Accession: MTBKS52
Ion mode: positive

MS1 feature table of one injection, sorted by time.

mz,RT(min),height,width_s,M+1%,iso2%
394.994,1.89,7.1e0,4,-,-
143.962,1.92,1.2e1,7,-,-
241.162,1.93,3.2e1,8,-,-
188.064,1.93,1.7e1,4,-,-
102.095,1.94,1.8e1,12,-,-
100.508,1.99,6.1e0,5,-,-
128.957,2.02,2.7e1,8,-,-
182.983,2.02,1.1e1,5,-,-
117.940,2.02,8.1e0,4,-,-
111.982,2.03,1.0e1,3,-,-
116.077,2.04,2.1e1,4,-,-
152.063,2.06,2.2e1,4,-,-
111.021,2.09,1.0e1,5,-,-
184.995,2.10,8.1e0,3,-,-
149.960,2.11,8.1e0,4,-,-
128.955,2.11,2.6e1,9,-,-
114.974,2.13,1.3e1,10,-,-
166.051,2.13,5.1e0,4,-,-
102.097,2.14,2.2e1,6,-,-
130.012,2.15,3.4e0,4,-,-
158.970,2.16,3.8e1,5,-,-
145.056,2.16,6.1e0,5,-,-
142.977,2.17,8.1e0,3,-,-
112.019,2.17,6.1e0,3,-,-
145.938,2.19,1.3e1,3,-,-
112.963,2.20,5.5e0,4,-,-
186.963,2.21,2.1e1,6,-,-
120.082,2.21,4.1e0,7,-,-
130.972,2.22,3.0e1,15,-,-
139.014,2.22,4.1e0,5,-,-
111.985,2.22,8.1e0,7,-,-
481.108,2.22,4.1e0,3,-,-
102.096,2.24,2.9e1,19,-,-
191.961,2.24,4.1e0,4,-,-
117.939,2.24,4.1e0,3,-,-
100.516,2.26,4.3e0,4,-,-
142.971,2.27,6.1e0,4,-,-
127.038,2.27,4.1e0,3,-,-
114.969,2.27,7.0e0,3,-,-
296.126,2.28,1.5e1,3,-,-
111.992,2.29,6.1e0,5,-,-
149.960,2.29,4.1e0,5,-,-
117.935,2.30,6.1e0,6,-,-
107.071,2.31,1.0e1,4,-,-
185.992,2.33,1.3e1,3,-,-
184.997,2.33,4.1e0,4,-,-
111.987,2.34,9.1e0,9,-,-
111.967,2.34,4.1e0,9,-,-
284.142,2.35,5.1e0,4,-,-
275.890,2.37,5.1e0,4,-,-
128.958,2.38,3.2e1,8,-,-
110.022,2.38,1.0e1,4,-,-
100.508,2.38,5.1e0,8,-,-
140.956,2.38,4.1e0,5,-,-
115.967,2.39,8.1e0,6,-,-
179.051,2.41,8.1e0,4,-,-
114.974,2.43,1.2e1,5,-,-
112.020,2.43,6.1e0,10,-,-
155.010,2.44,3.0e1,3,-,-
185.994,2.44,1.4e1,3,-,-
107.072,2.44,8.5e0,6,-,-
110.024,2.47,4.1e0,4,-,-
201.020,2.48,1.7e1,4,-,-
157.026,2.48,5.1e0,4,-,-
135.949,2.48,4.1e0,5,-,-
139.997,2.48,3.6e0,5,-,-
155.005,2.49,2.9e1,6,-,-
149.961,2.49,8.1e0,4,-,-
307.087,2.50,6.2e0,10,-,-
286.181,2.51,1.3e1,3,-,-
158.009,2.51,9.1e0,3,-,-
110.020,2.51,7.1e0,4,-,-
247.970,2.52,4.3e1,4,-,-
279.116,2.52,8.1e0,4,-,-
180.093,2.52,7.1e0,4,-,-
116.070,2.52,7.0e0,5,-,-
142.964,2.55,8.1e0,4,-,-
201.010,2.55,9.1e0,7,-,-
112.023,2.55,5.1e0,4,-,-
186.968,2.56,1.7e1,6,-,-
139.033,2.56,4.1e0,4,-,-
434.175,2.60,2.6e1,3,-,-
102.093,2.61,2.0e1,5,-,-
159.975,2.62,8.5e0,5,-,-
112.017,2.63,5.1e0,4,-,-
143.125,2.63,4.1e0,4,-,-
112.965,2.64,1.0e1,5,-,-
371.018,2.65,1.3e1,4,-,-
203.150,2.66,3.1e1,2,-,-
227.115,2.66,1.0e1,4,-,-
182.964,2.66,9.1e0,4,-,-
110.016,2.66,5.1e0,5,-,-
157.137,2.66,5.1e0,3,-,-
100.016,2.69,4.1e0,3,-,-
130.008,2.71,4.1e0,5,-,-
202.115,2.72,1.0e1,3,-,-
115.972,2.73,8.1e0,3,-,-
123.056,2.75,4.1e0,2,-,-
117.937,2.77,6.1e0,3,-,-
404.158,2.78,4.3e1,3,-,-
114.971,2.78,1.2e1,3,-,-
100.512,2.78,8.1e0,9,-,-
111.025,2.79,1.8e1,25,-,-
149.950,2.79,8.1e0,4,-,-
145.938,2.80,7.3e0,5,-,-
130.973,2.82,3.2e1,29,-,-
111.983,2.82,9.2e0,7,-,-
169.983,2.82,6.1e0,5,-,-
107.071,2.83,5.1e0,4,-,-
195.920,2.83,4.1e0,4,-,-
114.975,2.84,1.4e1,3,-,-
159.038,2.85,1.6e1,4,-,-
132.109,2.86,1.2e1,3,-,-
115.967,2.87,1.1e1,11,-,-
107.077,2.88,6.1e0,4,-,-
231.182,2.90,2.4e1,2,-,-
100.515,2.90,6.1e0,4,-,-
201.018,2.91,1.7e1,3,-,-
114.971,2.93,1.0e1,3,-,-
158.012,2.93,9.5e0,4,-,-
135.111,2.93,1.3e1,4,-,-
328.199,2.93,1.3e1,3,-,-
351.073,2.93,6.9e0,3,-,-
153.955,2.93,4.1e0,3,-,-
130.969,2.94,2.9e1,9,-,-
111.023,2.94,1.9e1,5,-,-
110.021,2.94,1.0e1,14,-,-
111.988,2.95,1.4e1,4,-,-
158.006,2.96,1.6e1,9,-,-
116.075,2.97,3.2e0,8,-,-
185.985,2.99,1.5e1,10,-,-
115.971,2.99,1.3e1,7,-,-
229.155,2.99,7.1e0,4,-,-
123.046,2.99,4.1e0,4,-,-
171.999,3.02,8.0e0,5,-,-
130.973,3.03,3.1e1,17,-,-
111.022,3.03,2.1e1,5,-,-
111.988,3.03,1.2e1,4,-,-
157.088,3.04,4.1e0,5,-,-
245.007,3.06,5.1e0,3,-,-
128.957,3.07,3.3e1,17,-,-
253.129,3.09,2.1e1,3,-,-
100.512,3.09,9.1e0,7,-,-
114.978,3.10,9.1e0,5,-,-
107.079,3.10,7.1e0,4,-,-
112.963,3.10,7.1e0,7,-,-
151.948,3.10,4.1e0,4,-,-
110.026,3.12,9.7e0,4,-,-
185.994,3.13,1.5e1,7,-,-
154.965,3.14,5.1e0,3,-,-
157.084,3.14,5.1e0,4,-,-
115.964,3.15,7.5e0,3,-,-
112.019,3.16,1.4e1,4,-,-
111.026,3.17,2.7e1,10,-,-
102.095,3.17,2.6e1,25,-,-
130.016,3.17,6.1e0,3,-,-
114.974,3.18,9.9e0,3,-,-
142.969,3.18,8.2e0,9,-,-
149.953,3.19,4.2e0,4,-,-
192.069,3.20,1.4e1,3,-,-
159.972,3.20,7.1e0,4,-,-
245.012,3.20,4.1e0,4,-,-
139.967,3.21,1.0e1,6,-,-
110.021,3.21,7.1e0,6,-,-
193.934,3.21,5.1e0,3,-,-
111.526,3.22,5.1e0,4,-,-
128.953,3.26,3.6e1,6,-,-
156.968,3.26,6.1e0,3,-,-
102.513,3.26,3.0e0,3,-,-
201.015,3.28,1.6e1,5,-,-
112.965,3.28,7.5e0,2,-,-
110.027,3.29,1.0e1,6,-,-
130.012,3.29,5.1e0,3,-,-
155.005,3.30,2.8e1,6,-,-
112.021,3.31,1.1e1,3,-,-
185.995,3.33,1.4e1,6,-,-
112.957,3.34,1.1e1,4,-,-
156.018,3.34,5.1e0,5,-,-
149.952,3.34,4.1e0,3,-,-
137.975,3.36,5.1e0,4,-,-
916.239,3.37,5.1e0,3,-,-
143.970,3.38,9.1e0,5,-,-
145.931,3.38,8.1e0,4,-,-
185.991,3.41,1.6e1,5,-,-
111.024,3.42,2.5e1,21,-,-
111.985,3.42,1.1e1,6,-,-
147.050,3.42,5.1e0,6,-,-
156.978,3.42,4.1e0,6,-,-
114.978,3.42,9.1e0,7,-,-
258.904,3.42,4.1e0,4,-,-
111.020,3.46,2.6e1,5,-,-
171.997,3.47,6.9e0,5,-,-
130.972,3.48,2.8e1,20,-,-
201.010,3.49,1.5e1,5,-,-
138.983,3.49,7.1e0,5,-,-
115.964,3.51,1.2e1,3,-,-
107.074,3.51,5.1e0,5,-,-
743.216,3.55,2.0e1,3,-,-
117.094,3.55,1.9e1,3,-,-
437.192,3.55,1.0e1,3,-,-
